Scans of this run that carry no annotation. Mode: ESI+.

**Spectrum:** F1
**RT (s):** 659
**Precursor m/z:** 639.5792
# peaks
111.115 : 109
144.117 : 111
163.150 : 104
204.149 : 106
210.183 : 117
220.238 : 109
243.180 : 106
282.280 : 146
336.379 : 113
341.136 : 109
353.214 : 120
361.273 : 117
423.354 : 117
435.430 : 109
501.434 : 117
623.608 : 122
637.485 : 143
639.581 : 999

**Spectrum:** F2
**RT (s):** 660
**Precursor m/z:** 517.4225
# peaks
165.106 : 369
181.081 : 401
195.006 : 363
316.240 : 407
330.166 : 388
331.037 : 375
371.168 : 344
397.256 : 388
397.361 : 999
457.407 : 585
499.335 : 414
514.469 : 350
514.530 : 509
515.315 : 700
515.399 : 388
515.456 : 776
515.537 : 725
517.417 : 763

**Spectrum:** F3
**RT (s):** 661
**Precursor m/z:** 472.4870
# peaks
97.057 : 133
111.115 : 121
122.098 : 126
176.153 : 152
184.973 : 117
189.165 : 147
213.038 : 168
214.017 : 145
246.162 : 138
261.109 : 131
286.323 : 135
287.171 : 215
288.174 : 117
335.224 : 128
339.174 : 154
426.320 : 124
470.381 : 217
472.488 : 999

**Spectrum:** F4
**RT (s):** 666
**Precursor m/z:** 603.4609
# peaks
109.104 : 169
137.131 : 150
157.060 : 169
158.964 : 179
191.133 : 164
193.164 : 158
196.098 : 153
207.099 : 156
208.128 : 153
226.959 : 158
406.292 : 208
477.414 : 164
485.424 : 153
501.469 : 150
543.431 : 330
545.454 : 464
601.513 : 179
603.455 : 999

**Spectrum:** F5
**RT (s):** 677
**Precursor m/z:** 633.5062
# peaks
167.042 : 166
251.199 : 142
252.265 : 142
377.265 : 203
390.387 : 174
413.246 : 142
419.358 : 138
495.559 : 145
513.458 : 181
551.492 : 150
562.509 : 217
571.472 : 212
572.469 : 169
573.487 : 545
631.130 : 169
631.415 : 152
631.489 : 999
633.505 : 874

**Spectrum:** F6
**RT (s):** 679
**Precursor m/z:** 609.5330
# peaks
109.100 : 69
153.129 : 84
161.130 : 65
225.036 : 69
237.157 : 67
249.137 : 65
251.127 : 70
264.266 : 77
282.278 : 84
282.318 : 114
284.318 : 70
285.035 : 66
299.071 : 62
311.260 : 77
379.358 : 67
607.526 : 67
607.695 : 82
609.533 : 999

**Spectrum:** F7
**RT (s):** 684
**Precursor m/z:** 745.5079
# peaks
153.070 : 101
184.070 : 147
337.277 : 92
338.296 : 128
495.256 : 97
551.329 : 106
601.522 : 179
603.529 : 177
603.601 : 122
604.537 : 214
605.545 : 158
607.388 : 237
663.449 : 144
685.435 : 999
685.771 : 129
686.439 : 360
687.613 : 92
743.604 : 120

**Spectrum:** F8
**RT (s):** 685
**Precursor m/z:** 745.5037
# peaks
177.114 : 135
184.071 : 384
264.267 : 145
325.275 : 120
339.289 : 169
341.306 : 126
560.490 : 171
603.531 : 455
604.534 : 252
605.562 : 239
607.396 : 158
613.339 : 124
619.526 : 216
685.432 : 999
685.525 : 160
686.437 : 698
687.449 : 177
688.439 : 154

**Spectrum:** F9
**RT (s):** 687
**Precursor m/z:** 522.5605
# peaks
135.113 : 101
242.238 : 100
242.280 : 121
252.287 : 101
256.262 : 101
264.265 : 457
266.277 : 113
270.273 : 140
273.317 : 129
282.274 : 306
343.212 : 103
406.440 : 103
437.315 : 103
440.293 : 129
463.059 : 100
482.526 : 107
520.581 : 277
522.561 : 999

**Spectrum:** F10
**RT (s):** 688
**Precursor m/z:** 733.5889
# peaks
184.072 : 999
185.078 : 111
287.163 : 96
311.078 : 101
391.204 : 130
561.497 : 97
607.395 : 195
607.508 : 104
663.441 : 162
671.544 : 121
671.578 : 113
673.574 : 275
674.577 : 99
700.429 : 96
730.637 : 106
731.551 : 289
731.614 : 142
733.599 : 686

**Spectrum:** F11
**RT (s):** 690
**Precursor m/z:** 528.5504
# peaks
135.013 : 135
148.978 : 128
208.891 : 128
214.179 : 139
223.082 : 154
254.312 : 123
271.172 : 132
281.172 : 126
285.243 : 139
305.212 : 121
363.266 : 117
411.364 : 115
441.295 : 117
457.332 : 135
471.410 : 154
479.527 : 126
526.508 : 117
528.550 : 999

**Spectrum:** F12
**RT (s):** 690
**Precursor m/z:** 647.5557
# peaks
205.081 : 149
264.268 : 999
265.268 : 183
282.274 : 327
283.288 : 147
352.347 : 149
353.176 : 144
380.389 : 171
528.514 : 161
585.495 : 188
585.513 : 142
585.522 : 289
587.526 : 308
587.644 : 152
593.508 : 147
645.505 : 453
645.540 : 510
647.561 : 568

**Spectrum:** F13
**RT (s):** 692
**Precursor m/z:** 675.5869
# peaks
128.094 : 175
133.101 : 220
137.056 : 182
207.213 : 170
325.273 : 194
343.337 : 170
427.161 : 172
613.535 : 189
614.523 : 216
615.572 : 177
619.531 : 251
658.651 : 165
663.432 : 199
672.622 : 584
673.535 : 273
673.569 : 395
673.638 : 379
675.587 : 999

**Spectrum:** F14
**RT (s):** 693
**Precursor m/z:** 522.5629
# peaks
152.149 : 62
211.144 : 66
261.219 : 68
265.273 : 65
270.276 : 74
270.322 : 69
271.323 : 74
280.149 : 68
283.283 : 65
284.257 : 63
298.309 : 81
329.213 : 80
400.733 : 80
415.313 : 70
432.432 : 77
507.534 : 62
520.582 : 767
522.564 : 999

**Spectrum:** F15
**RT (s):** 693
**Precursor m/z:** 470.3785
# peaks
95.087 : 141
125.133 : 107
130.159 : 93
171.116 : 102
207.102 : 96
220.999 : 96
241.234 : 96
249.077 : 102
254.239 : 102
272.296 : 89
289.286 : 100
309.131 : 123
338.336 : 94
414.281 : 112
425.343 : 98
467.536 : 119
468.344 : 87
470.375 : 999

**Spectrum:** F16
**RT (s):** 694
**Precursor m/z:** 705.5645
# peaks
107.965 : 78
184.072 : 999
185.076 : 87
264.270 : 73
336.247 : 73
339.294 : 87
368.178 : 78
585.515 : 80
607.382 : 79
644.599 : 104
645.537 : 102
702.582 : 179
702.618 : 76
703.536 : 276
703.555 : 342
703.615 : 313
703.753 : 75
705.567 : 296

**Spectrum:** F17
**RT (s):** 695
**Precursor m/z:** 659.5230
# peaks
98.072 : 118
124.086 : 505
139.121 : 103
177.167 : 120
205.105 : 127
219.206 : 112
318.058 : 118
319.217 : 135
320.225 : 118
322.306 : 110
375.249 : 116
517.405 : 108
521.456 : 106
550.418 : 116
599.503 : 199
601.508 : 114
657.596 : 108
659.520 : 999

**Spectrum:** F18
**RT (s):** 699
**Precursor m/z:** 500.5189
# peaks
123.045 : 116
148.009 : 144
168.169 : 149
223.029 : 113
226.249 : 151
255.243 : 135
257.142 : 120
259.279 : 168
272.296 : 215
282.317 : 118
283.320 : 198
289.239 : 123
301.135 : 118
303.277 : 130
391.205 : 137
497.550 : 524
498.552 : 515
500.520 : 999

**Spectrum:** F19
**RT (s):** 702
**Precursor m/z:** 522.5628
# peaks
139.149 : 57
144.141 : 62
164.085 : 63
242.284 : 58
258.277 : 57
265.273 : 58
268.296 : 61
270.316 : 160
280.257 : 74
282.281 : 72
286.307 : 62
301.314 : 62
323.363 : 65
451.433 : 63
502.507 : 142
518.572 : 82
520.581 : 999
522.564 : 905

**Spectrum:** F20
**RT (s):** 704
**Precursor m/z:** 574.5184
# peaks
121.064 : 60
123.115 : 60
124.085 : 126
146.117 : 67
166.093 : 64
242.913 : 59
270.983 : 62
301.145 : 60
310.136 : 63
321.197 : 65
325.336 : 67
517.455 : 67
536.580 : 97
537.576 : 76
566.187 : 85
572.504 : 72
572.586 : 144
574.518 : 999

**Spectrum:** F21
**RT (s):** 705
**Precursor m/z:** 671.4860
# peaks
136.097 : 186
266.275 : 188
325.275 : 207
441.993 : 188
511.377 : 830
512.377 : 240
524.379 : 246
568.443 : 235
574.471 : 202
585.449 : 486
586.456 : 251
587.454 : 229
604.540 : 519
611.458 : 248
613.533 : 202
627.457 : 224
628.463 : 276
671.486 : 999

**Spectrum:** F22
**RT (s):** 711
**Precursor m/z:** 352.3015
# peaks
123.082 : 127
124.088 : 101
140.110 : 121
150.106 : 97
184.070 : 110
185.072 : 96
189.083 : 164
201.937 : 97
212.116 : 155
214.243 : 101
216.188 : 107
253.150 : 112
264.267 : 125
287.130 : 112
292.127 : 97
307.313 : 121
333.192 : 103
352.302 : 999

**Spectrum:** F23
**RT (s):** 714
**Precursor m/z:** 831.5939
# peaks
117.060 : 98
166.097 : 193
216.922 : 180
231.128 : 141
240.120 : 104
252.266 : 165
256.056 : 102
263.227 : 104
264.269 : 284
377.208 : 124
630.617 : 270
631.621 : 193
632.643 : 221
648.633 : 202
717.584 : 150
811.669 : 100
829.645 : 278
831.600 : 999

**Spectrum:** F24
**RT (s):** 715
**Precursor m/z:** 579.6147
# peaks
109.106 : 120
116.072 : 120
185.072 : 103
193.119 : 103
248.177 : 106
257.154 : 105
268.120 : 129
282.314 : 324
313.326 : 175
327.340 : 106
331.181 : 108
338.218 : 120
494.534 : 117
520.581 : 999
521.583 : 478
522.599 : 219
577.492 : 132
577.549 : 151

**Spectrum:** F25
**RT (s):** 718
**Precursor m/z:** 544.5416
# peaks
122.090 : 181
124.087 : 194
166.093 : 171
210.896 : 236
259.160 : 246
272.126 : 213
275.199 : 178
378.318 : 246
407.263 : 191
470.300 : 175
483.401 : 207
499.423 : 288
501.750 : 220
527.470 : 204
541.463 : 188
541.554 : 485
542.564 : 999
544.542 : 369

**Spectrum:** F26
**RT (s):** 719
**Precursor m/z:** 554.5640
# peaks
95.066 : 88
137.058 : 68
148.975 : 66
192.173 : 89
254.279 : 106
264.269 : 204
268.303 : 88
270.276 : 68
282.317 : 101
287.153 : 83
287.310 : 72
296.297 : 75
298.302 : 63
494.569 : 78
510.568 : 63
551.637 : 140
552.639 : 102
554.563 : 999

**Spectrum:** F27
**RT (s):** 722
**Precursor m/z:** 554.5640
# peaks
155.046 : 88
226.252 : 98
264.271 : 200
265.279 : 97
268.299 : 86
270.312 : 79
282.316 : 144
300.289 : 86
310.341 : 82
352.250 : 79
413.310 : 79
429.316 : 87
456.354 : 86
492.548 : 117
516.514 : 146
551.623 : 191
552.634 : 161
554.565 : 999

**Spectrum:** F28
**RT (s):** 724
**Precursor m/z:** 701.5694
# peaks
97.102 : 123
133.082 : 125
148.985 : 125
150.100 : 136
166.095 : 134
167.103 : 134
184.075 : 999
244.996 : 161
313.273 : 123
342.156 : 125
501.495 : 125
530.441 : 148
544.608 : 134
583.573 : 131
641.542 : 197
643.567 : 221
699.640 : 197
701.576 : 581

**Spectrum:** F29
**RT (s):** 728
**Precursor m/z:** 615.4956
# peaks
108.089 : 121
141.102 : 225
205.075 : 133
240.234 : 121
277.136 : 115
299.288 : 152
303.238 : 142
380.318 : 146
439.425 : 129
533.430 : 133
557.490 : 135
558.497 : 129
559.528 : 123
612.556 : 251
612.622 : 160
613.548 : 230
613.628 : 142
615.500 : 999

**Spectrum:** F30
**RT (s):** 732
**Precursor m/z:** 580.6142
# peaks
131.170 : 181
153.124 : 169
237.154 : 188
254.284 : 188
268.302 : 157
282.313 : 230
282.791 : 145
283.192 : 129
299.302 : 148
377.150 : 131
452.475 : 216
520.579 : 999
520.661 : 152
521.579 : 971
522.593 : 504
523.605 : 223
527.497 : 188
577.560 : 253

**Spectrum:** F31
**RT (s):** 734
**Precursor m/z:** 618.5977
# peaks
110.099 : 140
166.099 : 246
239.089 : 127
284.298 : 121
291.240 : 165
327.199 : 117
498.455 : 148
540.005 : 127
557.454 : 140
557.492 : 233
557.587 : 151
558.494 : 148
559.503 : 178
560.509 : 142
615.532 : 127
616.516 : 178
616.580 : 282
618.598 : 999

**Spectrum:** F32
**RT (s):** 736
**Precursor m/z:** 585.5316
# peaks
124.103 : 71
130.102 : 76
132.041 : 83
136.073 : 73
177.106 : 69
209.074 : 72
211.204 : 68
305.302 : 72
307.312 : 140
308.294 : 497
325.321 : 188
439.317 : 74
452.476 : 93
459.272 : 69
525.608 : 71
544.553 : 96
560.011 : 69
585.528 : 999

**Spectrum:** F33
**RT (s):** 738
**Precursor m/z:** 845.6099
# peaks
139.053 : 153
182.173 : 132
226.087 : 108
239.052 : 153
255.076 : 110
279.083 : 134
297.092 : 194
298.097 : 119
522.584 : 207
523.610 : 153
551.094 : 110
682.634 : 227
725.566 : 173
730.501 : 136
842.656 : 188
843.667 : 222
843.693 : 170
845.607 : 999

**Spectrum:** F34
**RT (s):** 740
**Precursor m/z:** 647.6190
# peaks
197.110 : 277
264.268 : 999
265.277 : 401
282.276 : 354
292.287 : 243
309.294 : 371
343.168 : 223
363.209 : 287
585.521 : 327
586.524 : 307
587.534 : 381
588.535 : 310
589.565 : 263
644.547 : 277
644.608 : 341
644.655 : 246
645.519 : 955
645.618 : 401

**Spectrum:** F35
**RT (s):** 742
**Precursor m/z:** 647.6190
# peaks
193.150 : 180
252.264 : 227
264.266 : 999
282.277 : 295
300.093 : 172
325.321 : 271
351.206 : 180
585.495 : 261
585.515 : 464
586.486 : 477
586.579 : 175
587.495 : 412
587.544 : 417
588.537 : 360
644.618 : 308
645.524 : 968
645.617 : 201
645.701 : 196

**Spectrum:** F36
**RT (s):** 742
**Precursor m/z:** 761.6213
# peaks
184.072 : 999
185.071 : 85
235.092 : 58
298.968 : 53
350.227 : 58
414.904 : 54
442.335 : 52
451.484 : 58
466.346 : 58
497.541 : 53
522.595 : 147
523.598 : 69
619.536 : 59
643.389 : 60
757.628 : 60
759.582 : 235
759.676 : 102
761.624 : 326

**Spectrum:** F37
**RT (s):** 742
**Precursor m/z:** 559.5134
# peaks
124.090 : 103
177.159 : 103
247.126 : 87
263.188 : 87
266.291 : 97
279.154 : 93
281.285 : 85
282.279 : 336
299.301 : 154
308.291 : 226
325.317 : 128
412.337 : 89
539.457 : 98
556.536 : 98
556.585 : 139
557.482 : 179
557.580 : 184
559.518 : 999

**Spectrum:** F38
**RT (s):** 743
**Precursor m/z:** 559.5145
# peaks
99.114 : 72
110.068 : 70
137.135 : 68
163.152 : 66
219.000 : 83
275.085 : 72
281.293 : 89
282.279 : 225
299.306 : 69
308.292 : 183
377.254 : 71
522.557 : 69
556.511 : 95
556.591 : 183
557.428 : 90
557.486 : 78
557.584 : 152
559.517 : 999

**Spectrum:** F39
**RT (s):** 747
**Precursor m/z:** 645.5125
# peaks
125.133 : 286
129.095 : 326
133.085 : 281
149.019 : 272
179.061 : 272
255.067 : 326
264.272 : 442
265.266 : 361
522.597 : 526
541.325 : 290
585.516 : 999
586.482 : 401
587.526 : 450
588.538 : 290
589.532 : 352
642.567 : 602
643.560 : 286
643.636 : 276

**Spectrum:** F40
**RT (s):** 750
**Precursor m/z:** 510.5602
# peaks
172.011 : 62
240.271 : 61
254.250 : 107
254.286 : 220
256.264 : 121
257.266 : 62
258.276 : 85
259.282 : 61
267.122 : 60
282.314 : 99
284.290 : 145
312.317 : 64
348.863 : 74
373.234 : 67
492.545 : 95
508.581 : 810
508.823 : 74
510.561 : 999

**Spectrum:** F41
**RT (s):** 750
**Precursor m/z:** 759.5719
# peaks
123.115 : 68
124.085 : 91
138.110 : 77
146.980 : 100
165.161 : 81
166.169 : 72
171.191 : 85
184.072 : 999
185.073 : 134
222.067 : 76
286.312 : 73
308.342 : 73
339.320 : 80
688.617 : 155
699.568 : 72
701.595 : 77
757.570 : 71
757.646 : 253

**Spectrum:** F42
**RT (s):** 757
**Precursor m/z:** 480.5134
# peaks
96.917 : 144
123.075 : 150
159.076 : 158
206.890 : 139
216.918 : 227
226.949 : 182
240.264 : 211
254.283 : 142
256.281 : 155
269.270 : 152
286.304 : 160
305.110 : 166
343.221 : 347
343.259 : 155
424.444 : 152
441.314 : 174
478.306 : 142
480.509 : 999

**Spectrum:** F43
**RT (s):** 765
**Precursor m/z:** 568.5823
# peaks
153.134 : 135
166.103 : 137
174.996 : 127
243.211 : 133
252.271 : 237
256.264 : 193
264.267 : 999
265.273 : 219
268.305 : 125
282.275 : 358
282.316 : 290
283.273 : 177
327.347 : 125
520.588 : 295
521.582 : 267
523.584 : 195
566.616 : 169
568.579 : 888

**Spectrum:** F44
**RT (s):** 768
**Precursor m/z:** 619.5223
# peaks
139.149 : 142
165.085 : 115
181.954 : 131
206.896 : 153
216.925 : 149
226.949 : 120
245.077 : 120
258.274 : 142
282.286 : 135
301.169 : 131
447.253 : 124
462.272 : 140
540.005 : 142
558.028 : 118
560.494 : 186
617.511 : 546
617.590 : 178
619.527 : 999

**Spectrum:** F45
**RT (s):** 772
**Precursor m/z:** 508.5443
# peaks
125.079 : 60
149.017 : 58
194.046 : 103
195.194 : 57
208.222 : 69
254.283 : 112
256.262 : 57
268.296 : 58
277.226 : 67
282.312 : 82
284.292 : 120
296.324 : 81
316.190 : 58
358.862 : 59
460.138 : 58
467.501 : 78
492.555 : 104
508.544 : 999

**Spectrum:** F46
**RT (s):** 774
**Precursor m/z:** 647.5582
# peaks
109.100 : 125
113.877 : 88
130.159 : 103
165.161 : 74
191.177 : 86
212.112 : 81
264.262 : 295
265.266 : 74
300.286 : 77
482.181 : 92
585.523 : 98
586.550 : 82
587.529 : 181
588.544 : 98
644.530 : 152
644.721 : 77
645.543 : 471
647.560 : 999

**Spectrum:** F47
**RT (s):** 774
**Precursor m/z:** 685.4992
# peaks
109.104 : 99
116.079 : 75
120.965 : 74
138.133 : 83
161.054 : 86
161.124 : 78
164.008 : 90
280.263 : 87
309.271 : 98
327.219 : 83
358.261 : 79
492.560 : 79
617.512 : 999
617.624 : 78
617.673 : 90
618.515 : 350
619.519 : 115
682.645 : 80

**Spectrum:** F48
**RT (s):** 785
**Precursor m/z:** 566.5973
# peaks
104.111 : 508
150.110 : 533
242.253 : 517
255.280 : 474
264.268 : 804
265.266 : 491
272.936 : 550
282.273 : 525
282.314 : 999
300.327 : 500
313.012 : 483
319.250 : 542
324.282 : 491
335.262 : 491
508.562 : 483
520.569 : 796
550.558 : 660
564.635 : 770

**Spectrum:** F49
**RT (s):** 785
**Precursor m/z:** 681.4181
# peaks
123.117 : 112
134.098 : 116
137.133 : 100
140.081 : 111
145.078 : 135
164.010 : 100
172.074 : 131
176.068 : 106
216.115 : 107
250.947 : 106
325.072 : 175
381.140 : 209
383.137 : 162
384.131 : 169
437.201 : 146
438.207 : 109
552.327 : 97
681.416 : 999

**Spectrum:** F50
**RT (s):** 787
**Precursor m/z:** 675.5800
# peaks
124.086 : 327
133.080 : 116
148.081 : 153
165.114 : 354
166.098 : 999
167.099 : 180
167.121 : 116
172.071 : 224
184.071 : 265
194.088 : 121
206.884 : 121
284.921 : 140
292.307 : 121
312.281 : 137
613.519 : 146
614.516 : 139
673.543 : 389
675.585 : 471

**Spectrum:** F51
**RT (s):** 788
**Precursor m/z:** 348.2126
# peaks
96.923 : 65
111.113 : 81
119.086 : 66
124.088 : 63
148.088 : 271
153.075 : 68
165.108 : 71
189.116 : 66
206.136 : 110
206.185 : 66
223.138 : 68
230.139 : 999
230.192 : 69
231.142 : 187
248.148 : 169
290.183 : 74
290.302 : 76
331.189 : 65

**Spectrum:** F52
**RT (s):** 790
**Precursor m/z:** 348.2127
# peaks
52.067 : 64
148.087 : 410
161.079 : 63
165.110 : 88
166.101 : 69
184.081 : 64
189.110 : 145
200.110 : 71
201.062 : 86
206.140 : 112
207.120 : 85
207.143 : 112
230.138 : 999
231.140 : 291
248.148 : 173
249.142 : 106
293.137 : 68
304.154 : 77

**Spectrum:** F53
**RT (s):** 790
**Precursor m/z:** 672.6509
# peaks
134.070 : 56
134.093 : 53
144.077 : 68
148.084 : 76
149.082 : 96
162.101 : 82
163.099 : 110
164.006 : 58
164.095 : 56
165.113 : 999
166.096 : 82
166.115 : 121
168.114 : 63
184.072 : 250
256.829 : 82
300.266 : 54
523.601 : 55
670.611 : 94

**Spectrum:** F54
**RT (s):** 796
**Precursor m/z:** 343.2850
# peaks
98.999 : 162
131.936 : 135
133.091 : 144
163.139 : 146
172.956 : 148
177.106 : 135
184.072 : 490
240.228 : 999
243.828 : 135
244.172 : 135
255.121 : 150
261.122 : 155
264.271 : 400
283.128 : 150
283.172 : 229
287.166 : 139
292.150 : 146
341.271 : 159

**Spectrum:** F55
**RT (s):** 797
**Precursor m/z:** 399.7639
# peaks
123.116 : 202
184.072 : 999
237.989 : 252
256.000 : 169
264.267 : 269
265.271 : 238
300.161 : 191
319.194 : 255
320.189 : 219
321.204 : 176
322.227 : 214
337.205 : 788
338.205 : 204
339.218 : 304
343.204 : 176
370.248 : 219
379.242 : 231
388.257 : 195

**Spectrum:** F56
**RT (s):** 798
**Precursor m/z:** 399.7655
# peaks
124.998 : 184
163.015 : 198
184.073 : 578
256.005 : 445
261.135 : 157
270.021 : 160
313.199 : 276
319.191 : 783
320.198 : 180
337.204 : 999
338.207 : 253
339.219 : 481
355.217 : 225
357.238 : 149
362.255 : 160
370.749 : 150
371.255 : 250
379.250 : 166

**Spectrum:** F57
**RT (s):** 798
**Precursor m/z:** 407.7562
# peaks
163.013 : 323
181.024 : 313
187.005 : 287
250.934 : 336
264.271 : 310
293.177 : 280
295.196 : 326
303.216 : 270
309.148 : 297
311.186 : 326
313.201 : 768
331.213 : 630
333.151 : 270
335.166 : 999
336.174 : 300
343.185 : 448
355.193 : 310
356.159 : 356

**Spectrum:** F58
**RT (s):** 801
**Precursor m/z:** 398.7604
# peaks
124.999 : 142
184.072 : 185
240.015 : 144
256.001 : 247
264.264 : 143
295.193 : 265
311.190 : 124
313.203 : 308
319.193 : 832
320.199 : 226
321.208 : 208
331.211 : 261
337.202 : 999
338.206 : 207
339.217 : 385
340.219 : 129
357.235 : 172
370.240 : 147

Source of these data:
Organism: Homo sapiens
MS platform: maXis
Study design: Sputum from cystic fibrosis patients was cultured at different pH values (5 to 8.5) to see how pH changes the sputum metabolome. Each patient sample is compared across the pH series, with uncultured sputum and a control series (Con) also included.
Sample: treatment: culture in medium at set pH; dose: pH 7; material: cystic fibrosis sputum; clinical group: cystic fibrosis
Project: WinCF pH Experiment Dec 2015
